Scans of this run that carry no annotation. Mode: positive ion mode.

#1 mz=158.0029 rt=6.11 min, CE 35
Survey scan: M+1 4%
MZ, Rel. Int.
97.0073, 999
78.9967, 452
125.0021, 274
106.9916, 264
60.9862, 95
75.9351, 45
120.0231, 40
95.0852, 36
116.9659, 34
80.9447, 29
55.0541, 25
41.0385, 20
43.0177, 20
67.0540, 18
70.0648, 17
56.9648, 17
93.9458, 16
57.0697, 15
102.0128, 14
42.0338, 14
116.9616, 13
130.0076, 11
69.0697, 11
111.9046, 11
91.0543, 11
55.9343, 11
58.0650, 10

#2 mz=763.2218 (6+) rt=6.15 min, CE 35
MZ, Rel. Int.
763.2204, 999
760.3834, 307
839.4308, 256
760.2172, 244
816.4252, 207
760.7185, 200
760.5519, 198
839.6307, 189
816.2245, 187
839.2310, 159
767.8076, 159
793.6172, 154
767.6070, 152
760.0502, 149
839.8306, 134
816.6248, 120
741.7991, 115
862.2386, 106
816.8263, 105
864.4337, 105
816.0239, 100
741.9988, 90
790.0140, 80
864.6339, 79
768.0087, 73
793.4155, 71
767.4066, 67
596.2780, 66

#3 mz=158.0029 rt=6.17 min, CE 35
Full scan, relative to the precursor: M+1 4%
MZ, Rel. Int.
78.9967, 999
97.0073, 910
106.9916, 505
60.9862, 248
125.0022, 199
75.9352, 65
80.9448, 56
63.0019, 54
95.0852, 35
55.0540, 33
116.9661, 29
116.9617, 27
56.9645, 26
43.0177, 26
70.0650, 25
93.9458, 24
98.0599, 21
57.0697, 19
46.0286, 18
41.0384, 18
74.9374, 17
120.0231, 17
55.9342, 17
67.0540, 17
139.9820, 15
115.0536, 14
112.0966, 14
69.0697, 14

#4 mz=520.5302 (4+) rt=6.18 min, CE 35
MZ, Rel. Int.
618.3454, 999
618.8472, 610
182.0807, 534
444.9170, 473
136.0752, 438
445.2513, 392
604.3484, 349
239.1023, 248
614.6721, 247
633.6797, 238
412.5662, 227
604.8498, 225
165.0541, 222
477.2681, 202
633.3453, 193
619.3486, 190
820.9680, 173
477.6027, 168
576.6587, 164
820.4663, 152
589.6624, 149
614.3378, 148
149.6138, 139
547.6473, 131
412.9000, 130
445.5855, 130
615.0062, 109
806.4681, 109

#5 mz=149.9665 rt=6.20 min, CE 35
MZ, Rel. Int.
108.0804, 999
42.0337, 856
91.0540, 856
122.0191, 789
67.9347, 732
78.9969, 696
107.0727, 614
45.0334, 605
99.0033, 444
97.0071, 399
80.9925, 389
106.0648, 383
105.0332, 378
60.9862, 367
105.0701, 344
42.9683, 310
72.9538, 309
55.9944, 304
66.0417, 301
59.0914, 288
46.9725, 284
65.9816, 268

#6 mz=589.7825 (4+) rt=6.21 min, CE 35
MZ, Rel. Int.
586.0268, 999
585.7762, 968
659.3188, 940
585.5270, 874
120.0803, 873
658.9844, 769
697.3331, 688
744.3956, 628
697.6663, 527
620.9761, 517
696.9995, 513
744.8951, 505
659.6540, 488
240.1339, 482
642.3516, 467
149.6114, 466
581.5220, 429
589.7809, 413
581.2708, 392
585.2775, 340
149.6215, 329
586.2756, 322
581.7706, 308
745.3959, 301
149.6016, 292
523.2516, 291
691.9907, 288
620.6411, 285

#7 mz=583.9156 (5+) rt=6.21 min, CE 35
MZ, Rel. Int.
791.9075, 999
792.4089, 842
792.9091, 461
627.0049, 324
173.1285, 307
626.6710, 279
627.3388, 275
201.1233, 219
528.2743, 213
528.6086, 213
646.0121, 209
645.6777, 207
841.9430, 195
646.3461, 195
841.4413, 191
169.1334, 183
743.3808, 178
743.8823, 147
228.1344, 139
197.1283, 128
455.7529, 125
842.4432, 115
155.0814, 113
254.1498, 110
736.3904, 106
968.5123, 106
669.3569, 104
528.9424, 103

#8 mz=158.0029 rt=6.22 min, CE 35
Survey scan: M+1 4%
MZ, Rel. Int.
97.0072, 999
78.9967, 440
125.0021, 251
106.9916, 240
60.9862, 106
120.0232, 49
75.9351, 46
95.0852, 26
93.9456, 25
80.9447, 21
116.9657, 20
56.9646, 18
55.0541, 16
41.0385, 16
43.0177, 16
67.0540, 14
99.0116, 14
70.0650, 13
55.9342, 13
46.0286, 12
81.0697, 12
130.0075, 12
102.0128, 11
148.0181, 11
74.9373, 11
42.0338, 11
57.0697, 10

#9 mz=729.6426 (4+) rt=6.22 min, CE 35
MZ, Rel. Int.
791.9070, 999
792.4086, 760
940.0023, 701
939.5016, 680
940.5035, 504
792.9078, 502
968.5128, 481
173.1280, 473
627.0042, 464
968.0109, 450
626.6700, 408
830.4399, 382
969.0153, 348
201.1227, 345
906.1473, 336
941.0043, 262
841.4418, 257
729.6396, 254
841.9426, 246
830.1058, 245
830.7733, 228
178.2853, 228
169.1329, 220
627.3386, 208
905.8143, 207
646.0118, 185
906.4835, 184
428.2491, 180

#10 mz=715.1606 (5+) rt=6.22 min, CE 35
MZ, Rel. Int.
274.0917, 999
972.8530, 552
204.0864, 500
973.1873, 476
940.0014, 449
791.9072, 393
939.4999, 381
973.5201, 374
173.1282, 371
972.5189, 350
201.1230, 332
186.0760, 319
792.4081, 307
292.1026, 304
940.5023, 276
126.0547, 274
792.9086, 269
1245.1527, 245
968.5117, 241
973.8531, 239
730.1421, 222
627.0042, 217
968.0115, 201
138.0547, 190
144.0653, 171
969.0134, 171
1244.6522, 166
1245.6552, 161

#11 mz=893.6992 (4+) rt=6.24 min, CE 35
MZ, Rel. Int.
1040.8812, 999
274.0916, 930
1040.5468, 928
973.1862, 600
149.6169, 504
1041.2148, 495
1094.5632, 491
149.6067, 419
972.8536, 416
1040.2144, 402
973.5200, 399
972.5190, 373
1094.9028, 352
1245.6577, 328
149.6267, 299
149.5971, 290
292.1022, 278
968.0114, 247
1244.6562, 234
204.0858, 232
1245.1514, 230
201.1228, 226
186.0756, 224
780.6588, 215
126.0546, 194
780.9109, 194
1459.2805, 179
144.0652, 173

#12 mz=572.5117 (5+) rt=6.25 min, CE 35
MZ, Rel. Int.
763.3972, 999
763.8981, 888
764.3986, 473
173.1285, 360
607.9987, 348
607.6642, 310
608.3322, 248
509.2675, 243
201.1234, 223
509.6015, 222
627.0053, 207
169.1335, 206
812.9307, 202
714.8701, 195
813.4323, 192
626.6711, 163
627.3391, 155
715.3719, 152
228.1345, 137
911.4937, 137
456.2524, 129
717.3835, 127
197.1284, 126
717.0490, 126
155.0815, 122
455.7534, 118
650.6846, 117
509.9352, 115

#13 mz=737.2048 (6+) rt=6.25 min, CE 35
MZ, Rel. Int.
894.4496, 999
182.0812, 817
894.1990, 732
894.7003, 609
136.0755, 535
239.1027, 454
995.5089, 412
893.9487, 369
894.9505, 363
848.2289, 360
837.0257, 333
836.8248, 322
995.7598, 306
848.0293, 299
848.6307, 277
889.9435, 274
734.2032, 274
837.2251, 273
996.0110, 271
848.4289, 269
995.2593, 254
890.1949, 251
165.0545, 250
814.0171, 250
735.1719, 234
796.6100, 230
821.8187, 228
836.6243, 207

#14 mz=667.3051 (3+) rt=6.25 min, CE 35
MZ, Rel. Int.
667.3042, 999
661.9635, 643
661.6307, 509
809.8696, 324
810.3718, 321
566.2935, 316
752.3567, 309
752.8577, 306
630.8139, 305
695.3345, 244
120.0803, 235
566.7947, 232
631.3153, 177
178.2876, 169
695.8358, 158
240.1339, 136
464.2480, 135
578.5983, 132
661.3008, 132
497.1982, 128
686.3311, 128
866.8916, 115
655.9572, 110
801.3583, 99
578.2646, 97
662.2970, 96
867.3937, 95
382.1713, 94

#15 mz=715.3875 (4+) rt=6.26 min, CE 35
MZ, Rel. Int.
763.3972, 999
763.8981, 835
911.4930, 810
910.9909, 736
940.0027, 529
173.1284, 514
939.5015, 471
911.9929, 466
764.3987, 447
607.6641, 440
607.9984, 397
201.1232, 377
811.4333, 364
940.5031, 353
715.3832, 338
811.7671, 274
169.1334, 270
812.9311, 270
887.1420, 260
813.4320, 243
608.3320, 234
912.4941, 231
811.0992, 222
887.4756, 217
626.6710, 190
228.1344, 182
886.8077, 178
455.7531, 176

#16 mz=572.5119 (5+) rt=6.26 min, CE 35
MZ, Rel. Int.
763.8979, 999
763.3973, 705
764.3990, 637
607.9985, 397
173.1285, 370
764.8989, 295
608.3322, 249
813.4327, 237
509.6020, 230
201.1234, 223
169.1335, 218
627.0050, 218
607.6642, 199
456.2515, 186
509.2675, 177
911.4937, 173
715.3716, 156
813.9327, 146
627.3392, 140
228.1346, 140
714.8701, 134
509.9350, 133
155.0815, 133
717.3834, 132
812.9310, 132
197.1284, 128
178.2910, 128
940.0026, 128

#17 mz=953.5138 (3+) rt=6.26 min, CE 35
MZ, Rel. Int.
953.5141, 999
1216.6466, 271
1216.1453, 242
1217.1472, 238
173.1284, 174
201.1233, 130
1075.0703, 100
1074.5685, 83
1217.6493, 60
1075.5720, 55
228.1346, 47
939.5020, 45
178.2874, 39
300.1921, 39
763.3969, 37
975.5239, 36
106.0192, 36
975.0209, 35
940.0052, 33
763.9001, 31
428.2502, 29
848.1154, 29
1124.6046, 29
940.5054, 28
1172.6281, 25
1167.6198, 25
1011.0410, 25
1207.6329, 24

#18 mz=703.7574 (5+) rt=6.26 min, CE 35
MZ, Rel. Int.
274.0923, 999
953.8482, 582
954.1820, 512
204.0866, 465
763.3977, 459
911.4941, 410
763.8989, 379
954.5153, 341
953.5143, 330
910.9918, 313
292.1031, 310
186.0762, 299
173.1285, 283
940.0042, 261
126.0549, 258
911.9940, 253
1216.6462, 250
201.1233, 237
954.8486, 230
764.3994, 222
939.5028, 209
715.6387, 207
607.9990, 188
715.8878, 187
1217.1471, 181
138.0549, 177
940.5047, 173
167.0338, 152

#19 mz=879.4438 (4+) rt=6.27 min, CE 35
MZ, Rel. Int.
1021.8737, 999
274.0918, 967
1021.5398, 744
1021.2053, 615
954.1802, 598
953.8466, 532
953.5124, 471
1022.2077, 457
1217.1451, 376
1075.8910, 375
1075.5605, 341
1216.1428, 335
204.0864, 319
1216.6445, 317
292.1026, 303
1075.2220, 293
954.5141, 288
173.1283, 272
766.6573, 268
1430.2648, 264
1430.7649, 233
201.1230, 233
186.0758, 200
911.4916, 196
763.3964, 183
1429.7631, 182
910.9910, 180
126.0547, 178

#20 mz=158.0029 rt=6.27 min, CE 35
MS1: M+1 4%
MZ, Rel. Int.
78.9967, 999
97.0073, 888
106.9916, 467
125.0021, 216
60.9862, 205
75.9352, 68
95.0852, 64
80.9447, 50
43.0177, 38
63.0019, 37
56.9645, 36
70.0648, 30
93.9458, 26
58.0650, 24
116.9655, 23
67.0540, 21
116.9616, 20
42.0337, 19
57.0697, 19
55.0540, 17
74.9374, 16
55.9343, 15
134.9719, 15
69.0696, 14
43.9979, 14
44.0493, 14
130.0076, 14
72.9369, 13

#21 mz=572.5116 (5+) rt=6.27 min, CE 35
MZ, Rel. Int.
763.8973, 999
764.3975, 973
763.3951, 572
173.1280, 427
178.2870, 379
764.8979, 367
608.3306, 338
509.6006, 325
607.9977, 311
201.1228, 298
627.3380, 296
169.1330, 283
509.9340, 255
813.9309, 254
717.3817, 231
627.0051, 218
813.4305, 213
608.6642, 206
627.6718, 201
911.9911, 200
651.0167, 196
197.1280, 170
456.2523, 166
717.0476, 165
228.1339, 164
715.3726, 161
155.0810, 154
911.4953, 150

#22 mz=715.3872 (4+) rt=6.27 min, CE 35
MZ, Rel. Int.
911.4928, 999
763.8973, 841
764.3979, 590
911.9926, 574
763.3967, 571
173.1280, 553
940.5030, 501
940.0016, 436
910.9906, 415
201.1227, 411
607.9978, 385
887.4758, 373
811.7662, 337
811.4330, 329
912.4932, 329
764.8976, 322
608.3318, 311
939.5000, 267
149.6167, 266
627.0039, 262
169.1330, 257
813.9304, 247
941.0018, 227
813.4303, 225
149.6064, 211
197.1281, 208
975.5203, 199
887.8109, 195

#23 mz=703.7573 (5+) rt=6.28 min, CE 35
MZ, Rel. Int.
274.0918, 999
954.1808, 769
911.4920, 503
204.0863, 479
953.8464, 459
954.5139, 438
763.8978, 425
954.8469, 338
911.9925, 336
292.1028, 320
763.3962, 310
764.3979, 300
126.0547, 298
940.5027, 294
173.1282, 282
186.0759, 281
940.0024, 270
201.1230, 266
715.8871, 249
1217.1447, 239
1216.6448, 206
275.0952, 202
144.0653, 197
138.0547, 189
121.0281, 185
607.9977, 181
766.6571, 176
939.5021, 173

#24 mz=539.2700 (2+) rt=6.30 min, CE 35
MZ, Rel. Int.
120.0805, 999
645.3302, 616
574.2933, 310
445.2512, 291
320.1238, 237
646.3330, 143
86.0962, 108
758.4137, 106
175.1187, 98
433.2075, 94
539.2688, 84
233.1647, 80
504.2448, 73
575.2961, 68
453.2453, 62
405.2128, 54
121.0838, 48
446.2540, 47
274.1182, 44
388.2298, 44
127.0499, 42
633.2870, 41
158.0921, 40
261.1594, 39
530.2637, 38
387.2021, 36
173.0554, 35
453.7465, 32

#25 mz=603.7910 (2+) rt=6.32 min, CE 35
MZ, Rel. Int.
645.3301, 999
603.7904, 643
120.0806, 616
445.2513, 445
574.2933, 401
758.4136, 299
646.3326, 251
284.0875, 211
431.1555, 164
403.1608, 159
302.0982, 147
175.1189, 138
544.2395, 135
562.2498, 118
169.0606, 99
759.4163, 87
575.2957, 83
421.1714, 83
235.1076, 74
615.2761, 73
88.0392, 69
594.7853, 63
449.1661, 62
86.0963, 59
516.2447, 59
158.0922, 58
388.2300, 56
534.2544, 56

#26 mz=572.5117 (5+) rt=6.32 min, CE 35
MZ, Rel. Int.
763.3973, 999
763.8982, 831
764.3987, 417
173.1284, 353
607.9987, 319
607.6642, 269
509.2675, 238
627.0057, 217
509.6017, 212
608.3318, 209
714.8702, 203
201.1232, 200
812.9318, 195
169.1334, 194
626.6711, 191
627.3394, 143
764.8996, 140
813.4324, 139
228.1345, 137
716.7151, 130
911.4944, 129
715.3723, 124
717.0490, 121
650.6844, 121
651.0189, 115
717.3835, 114
197.1283, 112
155.0815, 110

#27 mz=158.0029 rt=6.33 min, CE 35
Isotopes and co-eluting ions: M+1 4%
MZ, Rel. Int.
78.9967, 999
97.0073, 935
106.9916, 469
60.9862, 237
125.0021, 226
75.9351, 78
95.0852, 75
56.9645, 39
63.0019, 39
67.0540, 37
80.9447, 34
93.9456, 34
43.0177, 28
116.9659, 28
55.0541, 27
42.0337, 26
70.0649, 25
74.9373, 23
55.9343, 23
98.9553, 23
41.0385, 23
116.9617, 21
120.0231, 19
58.0650, 17
69.0698, 16
98.9045, 15
44.9915, 14
102.0127, 13

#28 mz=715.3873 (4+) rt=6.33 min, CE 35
MZ, Rel. Int.
911.4916, 999
763.3958, 989
763.8973, 866
910.9896, 848
939.5002, 616
940.0012, 608
173.1280, 541
764.3973, 481
911.9921, 464
201.1228, 463
940.5026, 412
607.9973, 411
607.6635, 381
608.3314, 353
811.4321, 337
169.1330, 314
812.9292, 310
715.3812, 308
813.4315, 267
811.0973, 246
887.1417, 240
197.1278, 214
455.7525, 209
491.2707, 209
811.7661, 196
1038.5560, 191
764.8969, 191
228.1340, 177

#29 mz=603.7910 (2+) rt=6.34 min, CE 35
MZ, Rel. Int.
120.0803, 999
646.3323, 939
645.3296, 874
445.2506, 511
574.2933, 402
759.4163, 371
575.2953, 332
284.0867, 297
446.2538, 293
175.1184, 241
605.2938, 227
647.3352, 214
121.0836, 209
178.2869, 189
403.1602, 183
758.4135, 171
302.0975, 166
169.0602, 155
431.1547, 143
544.2385, 134
545.2432, 120
88.0388, 120
235.1073, 106
595.2856, 101
404.1634, 97
562.2507, 97
563.2518, 96
421.1706, 95

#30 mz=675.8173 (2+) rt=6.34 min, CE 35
MZ, Rel. Int.
675.8172, 999
645.3307, 430
758.4140, 251
445.2515, 218
574.2938, 170
905.4817, 145
120.0806, 134
646.3333, 95
102.0548, 93
175.1189, 92
145.0607, 87
187.0713, 85
759.4167, 79
446.1514, 74
666.8123, 65
1077.5292, 62
706.3034, 58
274.1031, 56
428.1408, 54
906.4851, 54
667.3138, 46
593.2195, 45
117.0657, 43
575.2092, 37
1078.5331, 37
284.0877, 35
575.2964, 34
158.0923, 34

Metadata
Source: Homo sapiens
Acquired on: Thermo Orbitrap Fusion Lumos Tribrid
Method: reversed-phase positive
Material: bone marrow serum
Treatment: CD19 CAR T cell therapy
Time: day 28 after CAR T infusion
Clinical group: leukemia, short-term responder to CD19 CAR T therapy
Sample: sample source: Bone marrow serum
Project: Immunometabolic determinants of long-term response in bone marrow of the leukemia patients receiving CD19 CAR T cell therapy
